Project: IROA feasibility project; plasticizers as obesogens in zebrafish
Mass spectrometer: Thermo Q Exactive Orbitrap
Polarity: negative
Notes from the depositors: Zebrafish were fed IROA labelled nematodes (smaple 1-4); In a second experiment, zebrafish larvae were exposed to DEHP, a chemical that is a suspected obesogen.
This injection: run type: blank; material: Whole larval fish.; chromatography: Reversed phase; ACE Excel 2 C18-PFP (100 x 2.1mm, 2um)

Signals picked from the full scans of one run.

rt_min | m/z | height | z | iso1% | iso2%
0.79 | 377.086 | 3.1e4 | - | - | -
0.79 | 276.832 | 2.6e4 | - | - | -
0.79 | 211.981 | 2.6e4 | - | - | -
0.79 | 215.010 | 2.1e4 | - | - | -
0.79 | 212.965 | 1.5e4 | - | - | -
0.79 | 537.901 | 1.3e4 | - | - | -
0.79 | 126.903 | 3.7e4 | - | - | -
0.79 | 222.886 | 2.5e4 | - | - | -
0.79 | 274.889 | 2.1e4 | - | - | -
0.79 | 128.900 | 1.9e4 | - | - | -
0.79 | 266.905 | 1.4e4 | - | - | -
0.79 | 162.912 | 3.3e4 | - | - | -
0.79 | 246.970 | 2.6e4 | - | - | -
0.79 | 214.934 | 2.5e4 | - | - | -
0.79 | 210.972 | 1.4e4 | - | - | -
0.80 | 128.980 | 9.6e4 | - | - | -
0.80 | 205.840 | 8.0e4 | - | - | -
0.80 | 184.970 | 3.5e4 | - | - | -
0.80 | 179.841 | 3.1e4 | - | - | -
0.80 | 177.844 | 2.9e4 | - | - | -
0.80 | 114.019 | 2.7e4 | - | - | -
0.80 | 100.988 | 2.4e4 | - | - | -
0.80 | 288.859 | 2.3e4 | - | - | -
0.80 | 229.963 | 2.1e4 | - | - | -
0.80 | 127.870 | 1.9e4 | - | - | -
0.80 | 224.883 | 1.9e4 | - | - | -
0.80 | 332.847 | 1.5e4 | - | - | -
0.80 | 207.836 | 6.7e4 | - | - | -
0.80 | 130.952 | 3.2e4 | - | - | -
0.80 | 187.874 | 2.0e4 | - | - | -
0.80 | 111.020 | 1.7e4 | - | - | -
0.80 | 210.914 | 1.6e4 | - | - | -
0.80 | 181.838 | 1.5e4 | - | - | -
0.80 | 225.847 | 1.4e4 | - | - | -
0.80 | 126.881 | 1.4e4 | - | - | -
0.80 | 125.873 | 2.8e4 | - | - | -
0.80 | 170.871 | 2.4e4 | - | - | -
0.80 | 140.913 | 1.7e4 | - | - | -
0.80 | 221.851 | 1.5e4 | - | - | -
0.80 | 193.840 | 1.3e4 | - | - | -
0.81 | 89.075 | 8.5e4 | - | - | -
0.81 | 84.951 | 5.0e4 | - | - | -
0.81 | 252.907 | 3.1e4 | - | - | -
0.81 | 238.931 | 2.4e4 | - | - | -
0.81 | 188.907 | 1.6e4 | - | - | -
0.81 | 88.965 | 9.7e4 | - | - | -
0.81 | 83.024 | 5.5e4 | - | - | -
0.81 | 142.910 | 1.4e4 | - | - | -
0.81 | 82.954 | 1.4e5 | - | - | -
0.81 | 88.901 | 4.7e4 | - | - | -
0.81 | 230.899 | 3.4e4 | - | - | -
0.81 | 440.884 | 2.1e4 | - | - | -
0.82 | 152.986 | 1.2e5 | - | - | -
0.82 | 89.076 | 6.9e4 | - | - | -
0.82 | 136.932 | 4.4e4 | - | - | -
0.82 | 209.834 | 2.7e4 | - | - | -
0.82 | 298.887 | 1.6e4 | - | - | -
0.82 | 286.860 | 1.6e4 | - | - | -
0.82 | 178.884 | 4.9e4 | - | - | -
0.82 | 100.988 | 3.5e4 | - | - | -
0.82 | 236.916 | 3.1e4 | - | - | -
0.82 | 127.999 | 1.8e4 | - | - | -
0.82 | 127.015 | 1.4e4 | - | - | -
0.83 | 257.819 | 5.2e4 | - | - | -
0.83 | 86.007 | 2.0e4 | - | - | -
0.83 | 170.944 | 3.0e4 | - | - | -
0.83 | 364.883 | 1.6e4 | - | - | -
0.83 | 87.003 | 5.1e4 | - | - | -
0.83 | 172.868 | 1.6e4 | - | - | -
0.84 | 238.913 | 1.3e4 | - | - | -
0.84 | 530.880 | 2.4e4 | - | - | -
0.84 | 208.947 | 2.4e4 | - | - | -
0.84 | 259.817 | 1.6e4 | - | - | -
0.85 | 88.965 | 1.1e5 | - | - | -
0.85 | 113.035 | 1.4e4 | - | - | -
0.85 | 166.924 | 6.4e4 | - | - | -
0.85 | 132.967 | 1.9e4 | - | - | -
0.86 | 379.083 | 3.6e4 | - | - | -
0.86 | 232.915 | 3.6e4 | - | - | -
0.86 | 146.009 | 1.6e4 | - | - | -
0.86 | 445.073 | 1.5e4 | - | - | -
0.86 | 255.822 | 5.4e4 | - | - | -
0.86 | 208.917 | 4.0e4 | - | - | -
0.86 | 144.975 | 2.1e4 | - | - | -
0.87 | 431.105 | 1.4e5 | 1 | 15 | -
0.87 | 377.086 | 1.2e5 | 1 | 15 | -
0.87 | 341.108 | 5.6e4 | - | - | -
0.87 | 268.953 | 2.9e4 | - | - | -
0.87 | 248.960 | 2.7e4 | - | - | -
0.87 | 246.944 | 2.3e4 | - | - | -
0.87 | 418.904 | 8.2e4 | - | - | -
0.87 | 180.900 | 3.0e4 | - | - | -
0.87 | 136.909 | 1.7e4 | - | - | -
0.87 | 290.934 | 1.5e4 | - | - | -
0.87 | 84.990 | 1.1e5 | - | - | -
0.87 | 133.992 | 6.3e4 | - | - | -
0.87 | 343.995 | 5.0e4 | 1 | 32 | -
0.87 | 115.015 | 1.8e4 | - | - | -
0.88 | 138.929 | 1.3e4 | - | - | -
0.88 | 180.881 | 1.6e4 | - | - | -
0.88 | 186.986 | 1.4e4 | - | - | -
0.88 | 142.996 | 1.4e4 | - | - | -
0.88 | 96.009 | 1.4e4 | - | - | -
0.89 | 149.009 | 2.3e4 | - | - | -
0.89 | 210.972 | 1.9e4 | - | - | -
0.89 | 193.036 | 2.0e4 | - | - | -
0.89 | 221.941 | 1.9e4 | - | - | -
0.89 | 219.893 | 1.4e4 | - | - | -
0.90 | 91.059 | 1.4e5 | - | - | -
0.90 | 201.068 | 9.1e4 | - | - | -
0.90 | 191.040 | 5.5e4 | - | - | -
0.90 | 263.038 | 1.8e4 | - | - | -
0.90 | 88.899 | 5.8e4 | - | - | -
0.90 | 245.057 | 3.2e4 | - | - | -
0.90 | 148.954 | 2.7e4 | - | - | -
0.90 | 169.058 | 2.3e4 | - | - | -
0.90 | 168.836 | 1.9e4 | - | - | -
0.90 | 203.983 | 1.6e4 | - | - | -
0.91 | 92.007 | 5.2e4 | - | - | -
0.91 | 134.990 | 2.7e4 | - | - | -
0.91 | 231.978 | 1.7e4 | - | - | -
0.91 | 222.936 | 1.4e4 | - | - | -
0.91 | 148.990 | 1.6e4 | - | - | -
0.91 | 232.974 | 6.8e4 | - | - | -
0.93 | 115.999 | 2.0e4 | - | - | -
0.93 | 112.004 | 1.8e4 | - | - | -
0.93 | 180.973 | 5.7e4 | - | - | -
0.93 | 87.008 | 3.3e4 | - | - | -
0.94 | 224.963 | 2.8e4 | - | - | -
0.94 | 88.901 | 3.7e4 | - | - | -
0.95 | 100.988 | 3.5e4 | - | - | -
0.95 | 178.958 | 1.5e4 | - | - | -
0.95 | 170.942 | 1.8e4 | - | - | -
0.96 | 98.949 | 2.7e4 | - | - | -
0.96 | 278.980 | 1.7e4 | - | - | -
0.96 | 100.946 | 1.5e4 | - | - | -
0.98 | 284.918 | 3.0e4 | - | - | -
0.98 | 102.019 | 2.4e4 | - | - | -
0.99 | 215.033 | 2.7e4 | - | - | -
0.99 | 88.965 | 1.2e5 | - | - | -
0.99 | 135.971 | 5.1e4 | - | - | -
0.99 | 100.988 | 4.0e4 | - | - | -
1.00 | 88.901 | 4.2e4 | - | - | -
1.00 | 89.075 | 1.1e5 | - | - | -
1.00 | 308.915 | 1.5e4 | - | - | -
1.00 | 88.899 | 1.0e5 | - | - | -
1.02 | 160.918 | 1.5e4 | - | - | -
1.03 | 89.009 | 1.1e5 | - | - | -
1.03 | 312.895 | 1.7e4 | - | - | -
1.04 | 144.923 | 1.6e4 | - | - | -
1.04 | 144.975 | 1.7e4 | - | - | -
1.05 | 310.931 | 1.3e4 | - | - | -
1.05 | 100.988 | 4.1e4 | - | - | -
1.05 | 133.014 | 1.1e5 | - | - | -
1.07 | 89.011 | 9.9e4 | - | - | -
1.07 | 240.928 | 5.6e4 | - | - | -
1.07 | 330.923 | 1.6e4 | - | - | -
1.07 | 344.880 | 1.5e4 | - | - | -
1.07 | 178.949 | 1.7e4 | - | - | -
1.07 | 100.985 | 1.6e4 | - | - | -
1.08 | 219.893 | 1.9e4 | - | - | -
1.10 | 89.076 | 4.8e4 | - | - | -
1.10 | 221.941 | 1.6e4 | - | - | -
1.10 | 92.007 | 4.9e4 | - | - | -
1.10 | 352.931 | 1.3e4 | - | - | -
1.11 | 127.015 | 1.3e4 | - | - | -
1.12 | 89.075 | 9.1e4 | - | - | -
1.12 | 88.899 | 8.2e4 | - | - | -
1.14 | 88.901 | 7.2e4 | - | - | -
1.14 | 100.988 | 4.9e4 | - | - | -
1.14 | 170.833 | 1.4e4 | - | - | -
1.14 | 103.003 | 7.8e4 | - | - | -
1.14 | 164.957 | 3.1e4 | - | - | -
1.16 | 238.877 | 1.7e4 | - | - | -
1.16 | 178.977 | 1.6e4 | - | - | -
1.16 | 198.894 | 1.3e4 | - | - | -
1.16 | 328.907 | 2.2e4 | - | - | -
1.16 | 144.975 | 2.1e4 | - | - | -
1.17 | 78.958 | 1.8e4 | - | - | -
1.17 | 278.980 | 2.3e4 | - | - | -
1.18 | 117.019 | 1.9e4 | - | - | -
1.18 | 150.962 | 1.8e4 | - | - | -
1.18 | 164.836 | 1.4e4 | - | - | -
1.19 | 286.969 | 2.6e4 | - | - | -
1.19 | 238.878 | 1.7e4 | - | - | -
1.19 | 100.988 | 4.4e4 | - | - | -
1.20 | 116.035 | 2.4e4 | - | - | -
1.20 | 170.833 | 1.6e4 | - | - | -
1.20 | 202.941 | 4.7e4 | - | - | -
1.20 | 133.014 | 6.2e4 | - | - | -
1.20 | 262.972 | 5.0e4 | - | - | -
1.20 | 263.008 | 2.5e4 | - | - | -
1.20 | 208.983 | 1.6e4 | - | - | -
1.21 | 218.982 | 1.5e5 | 1 | 4 | -
1.21 | 201.001 | 1.5e5 | 1 | 5 | -
1.21 | 201.038 | 1.3e5 | - | - | -
1.21 | 129.017 | 5.7e4 | - | - | -
1.21 | 187.042 | 5.0e4 | - | - | -
1.21 | 87.008 | 4.0e4 | - | - | -
1.21 | 196.957 | 1.6e4 | - | - | -
1.21 | 146.983 | 8.8e4 | - | - | -
1.21 | 306.962 | 3.1e4 | - | - | -
1.21 | 148.980 | 2.9e4 | - | - | -
1.21 | 188.949 | 2.0e4 | - | - | -
1.21 | 186.045 | 1.6e4 | - | - | -
1.22 | 224.999 | 2.5e4 | - | - | -
1.22 | 208.954 | 2.4e4 | - | - | -
1.22 | 219.893 | 1.6e4 | - | - | -
1.22 | 312.979 | 1.4e4 | - | - | -
1.22 | 119.035 | 8.6e4 | - | - | -
1.22 | 94.980 | 1.3e4 | - | - | -
1.23 | 115.999 | 2.4e4 | - | - | -
1.23 | 149.009 | 1.8e4 | - | - | -
1.23 | 98.024 | 2.1e4 | - | - | -
1.23 | 152.978 | 2.6e4 | - | - | -
1.23 | 145.014 | 1.5e4 | - | - | -
1.24 | 178.958 | 1.5e4 | - | - | -
1.25 | 146.010 | 1.6e4 | - | - | -
1.25 | 127.999 | 1.4e4 | - | - | -
1.25 | 118.015 | 4.6e4 | - | - | -
1.25 | 97.004 | 1.3e4 | - | - | -
1.26 | 88.983 | 1.3e5 | - | - | -
1.26 | 155.991 | 1.3e4 | - | - | -
1.26 | 130.014 | 5.3e4 | - | - | -
1.26 | 102.020 | 2.2e4 | - | - | -
1.27 | 84.009 | 6.5e4 | - | - | -
1.27 | 112.004 | 2.3e4 | - | - | -
1.27 | 103.999 | 1.4e4 | - | - | -
1.27 | 302.899 | 1.3e4 | - | - | -
1.28 | 189.999 | 1.4e4 | - | - | -
1.29 | 232.902 | 6.0e4 | - | - | -
1.29 | 88.901 | 5.5e4 | - | - | -
1.29 | 92.025 | 2.3e4 | - | - | -
1.29 | 129.031 | 1.8e4 | - | - | -
1.29 | 78.958 | 1.8e4 | - | - | -
1.30 | 148.025 | 3.8e4 | - | - | -
1.30 | 88.899 | 9.9e4 | - | - | -
1.31 | 242.943 | 7.4e4 | - | - | -
1.31 | 89.075 | 1.1e5 | - | - | -
1.32 | 88.965 | 1.2e5 | - | - | -
1.32 | 88.901 | 7.4e4 | - | - | -
1.32 | 103.014 | 4.6e4 | - | - | -
1.33 | 88.899 | 8.7e4 | - | - | -
1.33 | 86.007 | 1.4e4 | - | - | -
1.34 | 100.988 | 4.4e4 | - | - | -
1.36 | 238.891 | 3.4e4 | - | - | -
1.37 | 99.019 | 1.5e4 | - | - | -
1.37 | 89.011 | 7.6e4 | - | - | -
1.38 | 144.975 | 1.8e4 | - | - | -
1.39 | 88.901 | 7.4e4 | - | - | -
1.39 | 126.936 | 1.6e4 | - | - | -
1.40 | 164.957 | 2.8e4 | - | - | -
1.40 | 268.953 | 2.0e4 | - | - | -
1.40 | 248.960 | 1.9e4 | - | - | -
1.41 | 100.988 | 4.7e4 | - | - | -
1.41 | 290.947 | 1.4e4 | - | - | -
1.41 | 440.885 | 1.6e4 | - | - | -
1.42 | 94.924 | 1.8e4 | - | - | -
1.43 | 175.959 | 3.1e4 | - | - | -
1.43 | 88.965 | 1.0e5 | - | - | -
1.43 | 78.958 | 1.7e4 | - | - | -
1.43 | 157.979 | 1.5e4 | - | - | -
1.43 | 89.075 | 1.2e5 | - | - | -
1.43 | 88.899 | 1.1e5 | - | - | -
1.44 | 100.988 | 4.8e4 | - | - | -
1.44 | 140.986 | 1.8e4 | - | - | -
1.45 | 136.932 | 1.8e4 | - | - | -
1.45 | 198.894 | 1.7e4 | - | - | -
1.45 | 284.917 | 3.0e4 | - | - | -
1.45 | 312.895 | 2.1e4 | - | - | -
1.46 | 89.010 | 1.1e5 | - | - | -
1.47 | 238.877 | 1.9e4 | - | - | -
1.47 | 91.995 | 1.3e4 | - | - | -
1.48 | 222.947 | 2.0e4 | - | - | -
1.48 | 162.988 | 1.5e4 | - | - | -
1.49 | 302.899 | 1.3e4 | - | - | -
1.49 | 147.030 | 1.6e4 | - | - | -
1.49 | 156.963 | 1.5e4 | - | - | -
1.49 | 310.931 | 1.4e4 | - | - | -
1.49 | 374.912 | 1.4e4 | - | - | -
1.50 | 230.976 | 1.4e4 | - | - | -
1.50 | 88.899 | 8.0e4 | - | - | -
1.50 | 158.979 | 3.0e4 | - | - | -
1.51 | 89.075 | 1.1e5 | - | - | -
1.52 | 246.970 | 1.6e4 | - | - | -
1.52 | 88.901 | 6.5e4 | - | - | -
1.52 | 224.963 | 2.3e4 | - | - | -
1.52 | 278.980 | 2.0e4 | - | - | -
1.53 | 94.924 | 1.7e4 | - | - | -
1.54 | 88.965 | 1.2e5 | - | - | -
1.54 | 100.985 | 1.7e4 | - | - | -
1.54 | 118.966 | 1.3e4 | - | - | -
1.54 | 184.970 | 1.5e4 | - | - | -
1.55 | 89.010 | 1.1e5 | - | - | -
1.56 | 196.921 | 4.1e4 | - | - | -
1.56 | 290.947 | 2.0e4 | - | - | -
1.56 | 178.958 | 1.9e4 | - | - | -
1.57 | 259.876 | 2.8e4 | - | - | -
1.57 | 78.958 | 1.7e4 | - | - | -
1.57 | 238.878 | 1.5e4 | - | - | -
1.57 | 318.829 | 1.3e4 | - | - | -
1.57 | 89.075 | 9.2e4 | - | - | -
1.58 | 88.899 | 7.6e4 | - | - | -
1.58 | 127.015 | 1.5e4 | - | - | -
1.58 | 221.941 | 1.9e4 | - | - | -
1.58 | 178.977 | 1.6e4 | - | - | -
1.59 | 100.985 | 1.6e4 | - | - | -
1.60 | 222.947 | 1.8e4 | - | - | -
1.61 | 211.981 | 1.6e4 | - | - | -
1.61 | 100.988 | 4.5e4 | - | - | -
1.61 | 222.936 | 1.7e4 | - | - | -
1.62 | 219.893 | 1.5e4 | - | - | -
1.63 | 89.075 | 1.1e5 | - | - | -
1.63 | 88.899 | 8.1e4 | - | - | -
1.63 | 178.949 | 2.2e4 | - | - | -
1.63 | 340.937 | 1.5e4 | - | - | -
1.63 | 88.902 | 5.4e4 | - | - | -
1.63 | 115.004 | 2.5e4 | - | - | -
1.65 | 100.988 | 4.9e4 | - | - | -
1.65 | 178.884 | 1.5e4 | - | - | -
1.65 | 116.035 | 1.4e4 | - | - | -
1.65 | 117.019 | 1.3e4 | - | - | -
1.65 | 176.961 | 1.7e4 | - | - | -
1.65 | 229.963 | 1.4e4 | - | - | -
1.66 | 307.928 | 3.4e4 | - | - | -
1.67 | 88.899 | 1.0e5 | - | - | -
1.67 | 100.988 | 4.6e4 | - | - | -
1.67 | 89.077 | 2.0e4 | - | - | -
1.67 | 144.975 | 1.8e4 | - | - | -
1.67 | 180.899 | 1.4e4 | - | - | -
1.67 | 328.907 | 1.7e4 | - | - | -
1.69 | 96.960 | 4.7e4 | - | - | -
1.69 | 330.923 | 1.4e4 | - | - | -
1.69 | 89.010 | 1.2e5 | - | - | -
1.69 | 102.020 | 1.3e4 | - | - | -
1.70 | 144.923 | 1.8e4 | - | - | -
1.71 | 89.075 | 1.3e5 | - | - | -
1.71 | 88.902 | 6.5e4 | - | - | -
1.71 | 322.898 | 3.6e4 | - | - | -
1.71 | 136.932 | 1.4e4 | - | - | -
1.72 | 88.899 | 1.1e5 | - | - | -
1.72 | 89.077 | 3.8e4 | - | - | -
1.73 | 403.073 | 1.8e4 | - | - | -
1.73 | 246.944 | 1.6e4 | - | - | -
1.74 | 222.947 | 1.8e4 | - | - | -
1.74 | 256.903 | 1.8e4 | - | - | -
1.74 | 89.075 | 9.9e4 | - | - | -
1.74 | 88.902 | 3.9e4 | - | - | -
1.74 | 172.970 | 2.2e4 | - | - | -
1.75 | 198.894 | 1.4e4 | - | - | -
1.76 | 87.045 | 4.5e4 | - | - | -
1.76 | 131.035 | 2.8e4 | - | - | -
1.76 | 240.012 | 2.2e4 | - | - | -
1.76 | 257.994 | 1.4e4 | - | - | -
1.76 | 78.958 | 1.4e4 | - | - | -
1.77 | 196.022 | 3.9e4 | - | - | -
1.77 | 199.023 | 1.3e4 | - | - | -
1.77 | 188.913 | 5.5e4 | - | - | -
1.77 | 160.842 | 2.5e4 | - | - | -
1.77 | 304.914 | 2.3e4 | - | - | -
1.78 | 221.941 | 2.0e4 | - | - | -
1.79 | 248.960 | 1.8e4 | - | - | -
1.79 | 246.971 | 1.5e4 | - | - | -
1.79 | 256.955 | 2.6e4 | - | - | -
1.79 | 102.949 | 1.5e4 | - | - | -
1.80 | 328.907 | 1.6e4 | - | - | -
1.80 | 167.021 | 1.4e4 | - | - | -
1.80 | 101.007 | 1.5e4 | - | - | -
1.80 | 99.019 | 1.3e4 | - | - | -
1.81 | 88.899 | 7.3e4 | - | - | -
1.81 | 298.916 | 1.7e4 | - | - | -
1.81 | 89.010 | 1.3e5 | - | - | -
1.81 | 89.075 | 9.3e4 | - | - | -
1.81 | 112.004 | 1.5e4 | - | - | -
1.81 | 352.931 | 1.3e4 | - | - | -
1.82 | 88.901 | 6.2e4 | - | - | -
1.83 | 92.007 | 5.9e4 | - | - | -
1.83 | 436.959 | 4.8e4 | - | - | -
1.83 | 82.971 | 2.3e4 | - | - | -
1.83 | 442.976 | 2.8e4 | - | - | -
1.83 | 152.047 | 2.8e4 | - | - | -
1.84 | 420.994 | 5.1e4 | - | - | -
1.84 | 192.023 | 3.5e4 | - | - | -
1.84 | 162.982 | 2.3e4 | - | - | -
1.84 | 276.981 | 1.3e4 | - | - | -
1.84 | 100.988 | 5.7e4 | - | - | -
1.84 | 241.004 | 5.1e4 | - | - | -
1.84 | 258.967 | 3.6e4 | - | - | -
1.84 | 222.039 | 3.5e4 | - | - | -
1.84 | 215.010 | 3.1e4 | - | - | -
1.84 | 340.953 | 3.7e4 | - | - | -
1.84 | 330.951 | 3.6e4 | - | - | -
1.84 | 827.255 | 2.7e4 | - | - | -
1.84 | 111.009 | 2.5e4 | - | - | -
1.84 | 545.011 | 2.2e4 | - | - | -
1.84 | 239.008 | 1.3e4 | - | - | -
1.85 | 224.035 | 3.8e4 | - | - | -
1.85 | 449.006 | 2.4e4 | - | - | -
1.85 | 631.081 | 6.6e4 | - | - | -
1.85 | 254.998 | 5.7e4 | - | - | -
